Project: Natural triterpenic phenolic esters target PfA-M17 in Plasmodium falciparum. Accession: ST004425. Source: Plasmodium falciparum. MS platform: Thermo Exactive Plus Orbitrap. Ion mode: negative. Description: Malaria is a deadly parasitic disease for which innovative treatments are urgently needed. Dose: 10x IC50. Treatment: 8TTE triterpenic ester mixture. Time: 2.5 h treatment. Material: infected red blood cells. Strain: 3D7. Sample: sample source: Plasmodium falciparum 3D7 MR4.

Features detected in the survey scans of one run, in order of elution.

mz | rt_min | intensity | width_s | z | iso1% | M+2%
156.990 | 2.19 | 2.5e6 | 8 | - | - | -
166.050 | 2.26 | 5.4e5 | 10 | - | - | -
156.990 | 2.28 | 2.3e6 | 10 | - | - | -
96.969 | 2.33 | 1.0e6 | 3 | - | - | -
116.928 | 2.37 | 1.8e6 | 3 | - | - | -
116.928 | 2.41 | 1.9e6 | 6 | - | - | -
217.002 | 2.41 | 1.4e6 | 28 | 1 | 8 | -
96.969 | 2.41 | 1.1e6 | 7 | - | - | -
333.048 | 2.41 | 1.0e6 | 6 | 1 | 11 | 1
203.067 | 2.42 | 8.6e5 | 8 | 1 | 8 | -
156.990 | 2.45 | 1.8e6 | 7 | - | - | -
130.087 | 2.46 | 9.4e5 | 2 | - | - | -
155.001 | 2.46 | 6.5e5 | 50 | - | - | -
257.878 | 2.48 | 6.8e5 | 2 | - | - | -
208.912 | 2.48 | 5.8e5 | 2 | - | - | -
116.928 | 2.49 | 1.7e6 | 5 | - | - | -
131.090 | 2.51 | 2.8e6 | 2 | 1 | 7 | -
294.093 | 2.52 | 7.1e5 | 5 | 1 | 11 | -
260.088 | 2.52 | 6.1e5 | 7 | 1 | 11 | -
253.085 | 2.53 | 1.3e6 | 3 | 1 | 8 | -
174.956 | 2.53 | 1.2e6 | 29 | - | - | -
226.074 | 2.53 | 8.3e5 | 3 | - | - | -
261.181 | 2.54 | 1.4e6 | 2 | - | - | -
156.990 | 2.55 | 6.9e5 | 6 | - | - | -
237.091 | 2.56 | 1.8e6 | 15 | - | - | -
96.969 | 2.56 | 1.0e6 | 11 | - | - | -
228.064 | 2.57 | 7.2e5 | 7 | 1 | 10 | -
132.091 | 2.57 | 6.6e5 | 8 | 1 | 8 | -
310.150 | 2.57 | 5.9e5 | 9 | 1 | 13 | -
436.239 | 2.57 | 5.3e5 | 7 | 1 | 24 | -
261.181 | 2.58 | 2.9e6 | 5 | 1 | 13 | 1
174.956 | 2.58 | 1.4e6 | 4 | - | - | -
226.074 | 2.58 | 1.2e6 | 8 | - | - | -
119.035 | 2.60 | 5.5e5 | 11 | - | - | -
246.072 | 2.61 | 1.1e6 | 6 | 1 | 8 | -
141.016 | 2.62 | 5.2e6 | 4 | - | - | -
406.162 | 2.62 | 5.8e5 | 6 | 1 | 19 | 4
87.045 | 2.63 | 5.1e6 | 3 | - | - | -
174.956 | 2.63 | 1.3e6 | 7 | - | - | -
203.067 | 2.63 | 8.1e5 | 8 | 1 | 9 | -
96.969 | 2.67 | 9.7e5 | 9 | - | - | -
219.061 | 2.67 | 7.3e5 | 8 | 1 | 9 | -
150.041 | 2.67 | 6.7e5 | 2 | - | - | -
156.990 | 2.68 | 9.6e5 | 10 | - | - | -
217.002 | 2.70 | 1.1e6 | 9 | - | - | -
223.019 | 2.70 | 1.0e6 | 7 | - | - | -
87.045 | 2.71 | 4.9e6 | 2 | - | - | -
155.001 | 2.71 | 5.6e5 | 8 | - | - | -
150.041 | 2.72 | 3.6e6 | 4 | 1 | 5 | -
119.035 | 2.72 | 5.1e5 | 2 | - | - | -
87.045 | 2.73 | 5.0e6 | 6 | - | - | -
146.045 | 2.74 | 1.5e6 | 2 | - | - | -
228.064 | 2.76 | 6.8e5 | 13 | - | - | -
87.045 | 2.76 | 5.3e6 | 12 | - | - | -
283.163 | 2.76 | 4.6e6 | 5 | 1 | 13 | 1
128.035 | 2.77 | 8.8e5 | 2 | - | - | -
261.181 | 2.78 | 3.0e6 | 5 | 1 | 14 | 1
96.969 | 2.78 | 1.0e6 | 13 | - | - | -
333.142 | 2.79 | 1.4e6 | 5 | 1 | 15 | -
141.016 | 2.80 | 3.1e6 | 5 | - | - | -
299.121 | 2.80 | 1.6e6 | 5 | 1 | 12 | 1
311.160 | 2.81 | 2.1e6 | 5 | 1 | 15 | -
383.121 | 2.81 | 9.8e5 | 3 | 1 | 19 | -
116.928 | 2.82 | 3.4e6 | 17 | - | - | -
361.139 | 2.82 | 1.3e6 | 5 | 1 | 15 | 4
349.101 | 2.83 | 1.6e6 | 5 | 1 | 16 | -
148.049 | 2.85 | 2.0e6 | 3 | - | - | -
102.056 | 2.85 | 1.2e6 | 5 | - | - | -
229.082 | 2.85 | 5.4e5 | 3 | - | - | -
337.062 | 2.86 | 8.2e5 | 31 | 1 | 13 | -
102.056 | 2.89 | 2.1e6 | 5 | - | - | -
243.098 | 2.92 | 1.2e6 | 9 | 1 | 12 | -
331.054 | 2.92 | 7.0e5 | 25 | - | - | -
134.047 | 2.92 | 6.0e5 | 6 | - | - | -
141.017 | 2.93 | 1.4e6 | 3 | - | - | -
174.956 | 2.95 | 9.7e5 | 28 | - | - | -
87.045 | 2.96 | 5.1e6 | 4 | - | - | -
146.032 | 2.96 | 9.3e5 | 4 | - | - | -
146.042 | 2.97 | 4.3e6 | 2 | - | - | -
244.022 | 2.97 | 1.3e6 | 10 | - | - | -
145.997 | 2.97 | 1.2e6 | 3 | - | - | -
146.058 | 2.97 | 1.2e6 | 3 | - | - | -
146.040 | 2.97 | 1.0e6 | 4 | - | - | -
183.970 | 2.98 | 5.6e5 | 21 | - | - | -
146.094 | 2.99 | 1.5e6 | 2 | - | - | -
102.056 | 3.00 | 3.5e6 | 7 | 1 | 5 | -
119.035 | 3.00 | 6.5e5 | 24 | - | - | -
87.045 | 3.01 | 5.3e6 | 4 | - | - | -
116.928 | 3.01 | 2.2e6 | 9 | - | - | -
130.087 | 3.02 | 2.4e6 | 4 | - | - | -
147.042 | 3.02 | 1.4e6 | 17 | - | - | -
102.056 | 3.03 | 3.9e6 | 4 | 1 | 5 | -
129.038 | 3.05 | 1.5e6 | 5 | 1 | 3 | -
102.056 | 3.07 | 3.7e6 | 3 | - | - | -
245.970 | 3.07 | 1.3e6 | 21 | 1 | 7 | 4
145.794 | 3.07 | 6.8e5 | 3 | 1 | 10 | -
145.997 | 3.09 | 1.1e6 | 3 | - | - | -
146.050 | 3.09 | 9.9e5 | 8 | - | - | -
146.048 | 3.10 | 4.6e6 | 6 | 1 | 11 | -
146.059 | 3.10 | 1.3e6 | 4 | - | - | -
244.022 | 3.10 | 1.3e6 | 19 | - | - | -
146.058 | 3.11 | 1.0e6 | 3 | - | - | -
146.035 | 3.11 | 6.9e5 | 4 | 1 | 9 | -
87.045 | 3.14 | 5.1e6 | 6 | - | - | -
146.094 | 3.14 | 8.6e5 | 5 | - | - | -
119.035 | 3.15 | 5.1e5 | 3 | - | - | -
130.087 | 3.17 | 1.3e6 | 3 | - | - | -
96.969 | 3.17 | 6.3e5 | 2 | - | - | -
87.045 | 3.18 | 4.8e6 | 4 | - | - | -
168.027 | 3.24 | 1.0e6 | 7 | 1 | 5 | -
160.935 | 3.24 | 5.4e5 | 3 | - | - | -
174.956 | 3.25 | 8.6e5 | 19 | - | - | -
228.048 | 3.27 | 2.4e6 | 17 | 1 | 8 | -
130.087 | 3.31 | 1.3e6 | 9 | - | - | -
160.935 | 3.31 | 6.3e5 | 19 | - | - | -
87.045 | 3.33 | 4.4e6 | 6 | - | - | -
141.017 | 3.34 | 4.6e6 | 8 | - | - | -
87.045 | 3.35 | 4.7e6 | 3 | - | - | -
373.208 | 3.35 | 2.0e6 | 8 | - | - | -
116.928 | 3.39 | 1.9e6 | 6 | - | - | -
96.969 | 3.39 | 8.2e5 | 3 | - | - | -
87.045 | 3.43 | 4.9e6 | 6 | - | - | -
155.001 | 3.44 | 7.0e5 | 22 | - | - | -
156.990 | 3.44 | 5.8e5 | 21 | 1 | 5 | -
116.928 | 3.45 | 1.7e6 | 5 | - | - | -
132.030 | 3.45 | 1.3e6 | 2 | - | - | -
223.019 | 3.45 | 7.1e5 | 15 | 1 | 7 | -
201.025 | 3.45 | 5.3e5 | 22 | - | - | -
87.045 | 3.46 | 4.5e6 | 5 | - | - | -
96.969 | 3.46 | 8.9e5 | 29 | - | - | -
119.035 | 3.47 | 5.6e5 | 15 | - | - | -
141.017 | 3.48 | 5.3e6 | 10 | - | - | -
217.002 | 3.48 | 1.7e6 | 21 | 1 | 7 | 1
87.045 | 3.50 | 4.9e6 | 4 | - | - | -
130.087 | 3.52 | 8.0e5 | 12 | - | - | -
174.956 | 3.53 | 7.8e5 | 4 | - | - | -
137.040 | 3.58 | 2.3e6 | 2 | - | - | -
87.045 | 3.59 | 4.8e6 | 9 | 1 | 4 | -
115.003 | 3.59 | 1.4e6 | 5 | - | - | -
250.092 | 3.59 | 7.1e5 | 14 | 1 | 12 | -
134.034 | 3.60 | 5.2e5 | 5 | - | - | -
132.027 | 3.61 | 6.8e5 | 5 | - | - | -
214.033 | 3.63 | 2.0e6 | 37 | - | - | -
133.033 | 3.64 | 4.0e6 | 6 | - | - | -
174.956 | 3.67 | 7.5e5 | 6 | - | - | -
88.040 | 3.68 | 2.7e6 | 2 | - | - | -
116.928 | 3.68 | 1.5e6 | 3 | - | - | -
134.034 | 3.68 | 7.4e5 | 4 | - | - | -
87.045 | 3.69 | 4.3e6 | 4 | - | - | -
114.019 | 3.71 | 6.7e5 | 10 | - | - | -
96.969 | 3.71 | 5.8e5 | 4 | - | - | -
115.003 | 3.71 | 1.9e6 | 8 | - | - | -
287.049 | 3.74 | 5.1e6 | 11 | - | - | -
87.045 | 3.74 | 4.3e6 | 5 | - | - | -
88.040 | 3.74 | 3.3e6 | 3 | - | - | -
382.172 | 3.74 | 1.6e6 | 7 | 1 | 16 | 2
265.067 | 3.74 | 1.3e6 | 8 | - | - | -
292.059 | 3.74 | 7.3e5 | 11 | - | - | -
115.003 | 3.75 | 2.3e6 | 3 | - | - | -
137.040 | 3.76 | 5.5e6 | 2 | - | - | -
87.045 | 3.77 | 4.1e6 | 2 | 1 | 4 | -
174.956 | 3.78 | 7.6e5 | 5 | - | - | -
96.969 | 3.78 | 5.4e5 | 2 | - | - | -
119.035 | 3.78 | 5.1e5 | 5 | 1 | 8 | -
88.040 | 3.79 | 4.1e6 | 5 | - | - | -
132.041 | 3.79 | 5.5e5 | 5 | 1 | 5 | -
87.045 | 3.80 | 4.6e6 | 3 | 1 | 4 | -
114.019 | 3.80 | 9.1e5 | 3 | - | - | -
115.003 | 3.81 | 2.6e6 | 4 | - | - | -
265.067 | 3.81 | 1.7e6 | 9 | 1 | 8 | 3
231.955 | 3.81 | 5.6e5 | 20 | 1 | 5 | -
96.969 | 3.81 | 5.2e5 | 2 | - | - | -
230.006 | 3.84 | 6.1e5 | 20 | - | - | -
96.969 | 3.84 | 5.4e5 | 3 | - | - | -
115.003 | 3.85 | 2.5e6 | 5 | 1 | 6 | -
114.019 | 3.85 | 9.4e5 | 3 | - | - | -
174.956 | 3.85 | 7.6e5 | 3 | - | - | -
87.045 | 3.86 | 4.2e6 | 4 | 1 | 5 | 4
88.040 | 3.86 | 4.0e6 | 6 | 1 | 4 | -
171.040 | 3.88 | 7.2e5 | 5 | - | - | -
96.969 | 3.90 | 5.3e5 | 4 | - | - | -
88.040 | 3.92 | 2.9e6 | 4 | - | - | -
132.032 | 3.92 | 8.4e5 | 9 | 1 | 10 | -
174.956 | 3.93 | 7.4e5 | 11 | - | - | -
87.045 | 3.94 | 4.2e6 | 4 | - | - | -
115.003 | 3.94 | 1.5e6 | 2 | - | - | -
137.040 | 3.96 | 3.6e6 | 8 | - | - | -
88.040 | 3.97 | 1.7e6 | 3 | - | - | -
116.928 | 3.97 | 1.4e6 | 5 | - | - | -
87.045 | 4.01 | 4.1e6 | 5 | - | - | -
171.041 | 4.01 | 1.4e6 | 14 | 1 | 7 | 1
189.051 | 4.01 | 1.1e6 | 15 | - | - | -
160.935 | 4.01 | 5.3e5 | 40 | - | - | -
146.045 | 4.02 | 1.4e6 | 21 | - | - | -
87.045 | 4.04 | 4.6e6 | 4 | - | - | -
141.016 | 4.05 | 3.8e6 | 8 | - | - | -
96.969 | 4.05 | 7.3e5 | 10 | - | - | -
141.016 | 4.12 | 4.4e6 | 7 | - | - | -
146.045 | 4.12 | 1.2e6 | 2 | - | - | -
174.956 | 4.12 | 7.0e5 | 15 | - | - | -
87.045 | 4.14 | 4.7e6 | 2 | - | - | -
119.035 | 4.15 | 5.3e5 | 25 | - | - | -
87.045 | 4.18 | 4.9e6 | 6 | - | - | -
141.016 | 4.18 | 4.9e6 | 13 | - | - | -
228.062 | 4.19 | 6.8e5 | 21 | - | - | -
132.030 | 4.20 | 5.0e6 | 4 | - | - | -
87.045 | 4.20 | 4.7e6 | 3 | - | - | -
141.017 | 4.20 | 4.6e6 | 3 | - | - | -
246.072 | 4.21 | 2.2e6 | 21 | 1 | 9 | -
341.146 | 4.22 | 1.4e6 | 8 | 1 | 16 | 1
87.045 | 4.23 | 4.7e6 | 4 | - | - | -
141.016 | 4.26 | 4.5e6 | 4 | - | - | -
132.030 | 4.26 | 3.3e6 | 4 | - | - | -
87.045 | 4.27 | 5.1e6 | 3 | - | - | -
87.045 | 4.29 | 4.9e6 | 4 | - | - | -
132.030 | 4.29 | 2.8e6 | 8 | - | - | -
174.956 | 4.32 | 6.5e5 | 8 | - | - | -
141.016 | 4.34 | 4.9e6 | 6 | - | - | -
87.045 | 4.34 | 4.7e6 | 3 | - | - | -
87.045 | 4.39 | 5.0e6 | 4 | - | - | -
132.030 | 4.39 | 1.7e6 | 3 | - | - | -
96.969 | 4.39 | 8.5e5 | 3 | - | - | -
141.016 | 4.41 | 4.9e6 | 4 | - | - | -
87.045 | 4.42 | 5.0e6 | 3 | - | - | -
360.115 | 4.42 | 8.0e5 | 20 | 1 | 14 | -
119.035 | 4.43 | 5.2e5 | 4 | - | - | -
141.016 | 4.45 | 5.0e6 | 4 | - | - | -
174.956 | 4.45 | 6.6e5 | 10 | - | - | -
223.019 | 4.45 | 6.4e5 | 62 | - | - | -
87.045 | 4.46 | 5.1e6 | 4 | - | - | -
171.041 | 4.47 | 6.6e5 | 15 | - | - | -
141.017 | 4.49 | 4.9e6 | 3 | - | - | -
116.928 | 4.49 | 1.3e6 | 3 | - | - | -
87.045 | 4.50 | 5.2e6 | 2 | - | - | -
141.016 | 4.52 | 5.0e6 | 6 | - | - | -
87.045 | 4.52 | 5.0e6 | 4 | - | - | -
87.045 | 4.56 | 4.8e6 | 3 | - | - | -
87.045 | 4.60 | 5.2e6 | 4 | - | - | -
87.045 | 4.64 | 5.4e6 | 4 | - | - | -
174.956 | 4.65 | 6.0e5 | 6 | - | - | -
119.035 | 4.65 | 6.0e5 | 4 | - | - | -
233.077 | 4.68 | 1.3e6 | 22 | 1 | 9 | -
547.120 | 4.69 | 3.1e6 | 16 | 1 | 18 | 3
487.099 | 4.69 | 6.4e5 | 13 | - | - | -
119.035 | 4.73 | 5.8e5 | 18 | - | - | -
87.045 | 4.75 | 5.3e6 | 6 | 1 | 5 | -
141.016 | 4.75 | 4.8e6 | 4 | - | - | -
174.956 | 4.77 | 5.9e5 | 13 | - | - | -
96.969 | 4.79 | 9.4e5 | 3 | - | - | -
87.045 | 4.83 | 4.9e6 | 3 | - | - | -
141.016 | 4.83 | 4.8e6 | 4 | - | - | -
87.045 | 4.85 | 5.3e6 | 4 | - | - | -
155.001 | 4.85 | 7.4e5 | 70 | - | - | -
141.016 | 4.86 | 5.1e6 | 4 | - | - | -
96.969 | 4.86 | 1.0e6 | 13 | - | - | -
132.030 | 4.87 | 5.4e5 | 6 | - | - | -
141.016 | 4.92 | 5.2e6 | 8 | - | - | -
87.045 | 4.92 | 5.1e6 | 3 | - | - | -
174.956 | 4.92 | 5.7e5 | 3 | - | - | -
87.045 | 4.93 | 5.2e6 | 4 | - | - | -
87.045 | 4.96 | 5.1e6 | 2 | - | - | -
87.045 | 4.98 | 5.1e6 | 2 | - | - | -
119.035 | 4.99 | 6.0e5 | 4 | - | - | -
116.928 | 5.01 | 1.4e6 | 20 | - | - | -
290.098 | 5.03 | 1.3e6 | 18 | - | - | -
467.033 | 5.04 | 1.9e6 | 26 | 1 | 11 | 2
174.956 | 5.04 | 6.4e5 | 9 | - | - | -
333.058 | 5.09 | 1.9e6 | 15 | 1 | 10 | -
447.056 | 5.10 | 6.1e5 | 24 | 1 | 12 | -
272.088 | 5.13 | 1.6e6 | 15 | 1 | 12 | 1
174.956 | 5.13 | 6.2e5 | 6 | - | - | -
135.029 | 5.21 | 1.2e6 | 2 | - | - | -
384.097 | 5.23 | 6.0e5 | 10 | - | - | -
425.080 | 5.24 | 5.0e6 | 8 | 1 | 14 | 9
196.053 | 5.26 | 4.7e6 | 8 | 1 | 2 | 2
391.108 | 5.26 | 2.3e6 | 5 | 1 | 14 | 2
277.053 | 5.26 | 1.4e6 | 8 | 1 | 10 | 3
437.069 | 5.27 | 7.3e5 | 6 | 1 | 14 | 4
165.040 | 5.28 | 6.2e5 | 8 | 1 | 6 | -
174.956 | 5.28 | 5.7e5 | 9 | - | - | -
195.055 | 5.29 | 6.7e5 | 6 | 1 | 6 | 16
475.124 | 5.30 | 1.2e6 | 6 | 1 | 16 | 4
105.019 | 5.31 | 7.5e5 | 4 | 1 | 3 | -
258.037 | 5.32 | 2.7e6 | 24 | 1 | 8 | 2
116.928 | 5.32 | 1.1e6 | 4 | - | - | -
274.104 | 5.34 | 7.6e5 | 9 | 1 | 12 | -
323.014 | 5.37 | 5.2e5 | 14 | - | - | -
141.016 | 5.38 | 4.1e6 | 3 | - | - | -
176.056 | 5.38 | 1.5e6 | 5 | 1 | 7 | 2
116.928 | 5.43 | 1.2e6 | 2 | - | - | -
174.956 | 5.44 | 6.7e5 | 17 | - | - | -
269.075 | 5.44 | 5.1e5 | 6 | 1 | 10 | -
116.928 | 5.45 | 1.3e6 | 16 | - | - | -
141.016 | 5.48 | 5.2e6 | 2 | - | - | -
141.016 | 5.50 | 5.5e6 | 2 | - | - | -
272.053 | 5.53 | 8.3e5 | 17 | - | - | -
155.001 | 5.53 | 7.1e5 | 16 | 1 | 3 | -
141.016 | 5.59 | 5.5e6 | 6 | - | - | -
116.928 | 5.61 | 1.1e6 | 3 | - | - | -
267.071 | 5.63 | 2.9e6 | 9 | 1 | 10 | -
217.002 | 5.68 | 2.6e6 | 42 | - | - | -
155.001 | 5.68 | 7.5e5 | 28 | - | - | -
232.975 | 5.69 | 6.4e5 | 43 | - | - | -
223.019 | 5.72 | 8.1e5 | 32 | 1 | 7 | 2
249.977 | 5.72 | 6.8e5 | 122 | - | - | -
201.025 | 5.73 | 7.2e5 | 42 | - | - | -
418.831 | 5.73 | 6.9e5 | 115 | - | - | -
141.016 | 5.81 | 5.4e6 | 3 | - | - | -
141.016 | 5.84 | 5.4e6 | 3 | - | - | -
141.016 | 5.87 | 5.4e6 | 3 | - | - | -
116.928 | 5.88 | 1.3e6 | 11 | - | - | -
140.976 | 5.91 | 6.9e5 | 4 | - | - | -
141.016 | 5.95 | 4.1e6 | 4 | - | - | -
254.958 | 5.95 | 5.6e5 | 13 | - | - | -
178.972 | 5.97 | 3.7e6 | 13 | 1 | 2 | -
160.935 | 5.97 | 6.0e5 | 11 | - | - | -
216.928 | 6.01 | 2.7e6 | 15 | - | - | -
314.904 | 6.01 | 1.9e6 | 16 | - | - | -
174.946 | 6.01 | 1.3e6 | 13 | - | - | -
174.956 | 6.01 | 6.9e5 | 27 | - | - | -
156.990 | 6.02 | 5.3e5 | 43 | - | - | -
119.034 | 6.03 | 6.0e5 | 2 | - | - | -
87.045 | 6.04 | 4.6e6 | 2 | - | - | -
196.950 | 6.04 | 7.5e5 | 6 | - | - | -
140.976 | 6.06 | 1.4e6 | 3 | - | - | -
141.016 | 6.07 | 1.7e6 | 11 | - | - | -
116.928 | 6.07 | 1.5e6 | 5 | - | - | -
119.034 | 6.07 | 6.7e5 | 2 | - | - | -
196.894 | 6.09 | 1.1e6 | 9 | - | - | -
87.045 | 6.10 | 5.2e6 | 3 | - | - | -
156.990 | 6.10 | 8.5e5 | 2 | 1 | 4 | -
412.881 | 6.12 | 1.5e6 | 28 | - | - | -
510.857 | 6.12 | 8.4e5 | 29 | - | - | -
87.045 | 6.14 | 5.0e6 | 3 | - | - | -
194.942 | 6.14 | 1.0e6 | 6 | - | - | -
292.914 | 6.14 | 6.1e5 | 13 | - | - | -
174.946 | 6.15 | 8.7e5 | 8 | - | - | -
158.925 | 6.15 | 5.5e5 | 7 | - | - | -
140.976 | 6.17 | 1.7e6 | 3 | - | - | -
292.913 | 6.19 | 5.8e5 | 7 | - | - | -
196.950 | 6.20 | 1.7e6 | 9 | - | - | -
156.990 | 6.20 | 1.4e6 | 6 | - | - | -
119.034 | 6.20 | 8.2e5 | 4 | - | - | -
196.894 | 6.21 | 1.1e6 | 9 | - | - | -
164.071 | 6.21 | 1.0e6 | 2 | - | - | -
245.042 | 6.22 | 9.1e5 | 18 | - | - | -
87.045 | 6.25 | 5.1e6 | 3 | - | - | -
158.925 | 6.26 | 7.3e5 | 4 | - | - | -
262.048 | 6.27 | 1.9e6 | 3 | - | - | -
178.939 | 6.27 | 6.8e5 | 6 | - | - | -
116.928 | 6.27 | 1.9e6 | 9 | - | - | -
96.995 | 6.27 | 1.0e6 | 2 | - | - | -
96.942 | 6.27 | 7.6e5 | 6 | - | - | -
156.990 | 6.29 | 1.9e6 | 3 | - | - | -
196.894 | 6.30 | 1.0e6 | 53 | - | - | -
119.034 | 6.30 | 8.4e5 | 7 | - | - | -
122.966 | 6.30 | 5.7e5 | 13 | - | - | -
262.048 | 6.33 | 3.2e6 | 7 | 1 | 11 | 2
140.976 | 6.34 | 2.4e6 | 11 | - | - | -
194.941 | 6.34 | 1.5e6 | 6 | - | - | -
139.980 | 6.34 | 6.3e5 | 14 | - | - | -
194.942 | 6.35 | 1.5e6 | 4 | - | - | -
176.931 | 6.35 | 5.1e5 | 7 | - | - | -
98.973 | 6.37 | 3.1e6 | 6 | - | - | -
156.990 | 6.37 | 2.5e6 | 5 | - | - | -
140.976 | 6.38 | 2.6e6 | 2 | - | - | -
119.034 | 6.38 | 9.8e5 | 4 | 1 | 8 | 20
156.990 | 6.40 | 2.7e6 | 3 | - | - | -
194.941 | 6.40 | 1.7e6 | 7 | - | - | -
140.976 | 6.41 | 2.5e6 | 2 | - | - | -
96.943 | 6.41 | 1.6e6 | 6 | - | - | -
194.871 | 6.41 | 5.2e5 | 15 | - | - | -
96.957 | 6.41 | 5.2e5 | 3 | - | - | -
96.955 | 6.41 | 5.1e5 | 5 | - | - | -
116.928 | 6.42 | 2.0e6 | 4 | - | - | -
176.931 | 6.43 | 8.6e5 | 10 | - | - | -
178.940 | 6.43 | 8.6e5 | 5 | - | - | -
98.973 | 6.44 | 3.7e6 | 4 | - | - | -
140.976 | 6.45 | 2.8e6 | 4 | - | - | -
116.928 | 6.45 | 2.1e6 | 3 | - | - | -
158.925 | 6.46 | 1.4e6 | 14 | - | - | -
98.973 | 6.47 | 3.5e6 | 4 | - | - | -
194.942 | 6.47 | 2.9e6 | 5 | - | - | -
292.914 | 6.47 | 1.5e6 | 21 | - | - | -
292.913 | 6.47 | 1.1e6 | 5 | - | - | -
96.976 | 6.52 | 1.4e6 | 3 | - | - | -
96.962 | 6.52 | 8.5e5 | 3 | - | - | -
96.956 | 6.52 | 5.7e5 | 7 | - | - | -
194.965 | 6.52 | 5.2e5 | 3 | - | - | -
98.973 | 6.55 | 3.9e6 | 3 | - | - | -
294.926 | 6.55 | 3.4e6 | 21 | - | - | -
140.976 | 6.56 | 3.3e6 | 7 | - | - | -
196.950 | 6.57 | 4.3e6 | 20 | - | - | -
176.940 | 6.58 | 6.2e5 | 4 | - | - | -
194.941 | 6.59 | 3.4e6 | 11 | - | - | -
156.990 | 6.59 | 3.0e6 | 3 | - | - | -
194.871 | 6.59 | 6.4e5 | 10 | - | - | -
116.928 | 6.61 | 2.0e6 | 18 | - | - | -
98.973 | 6.62 | 3.8e6 | 6 | - | - | -
294.926 | 6.62 | 3.4e6 | 3 | - | - | -
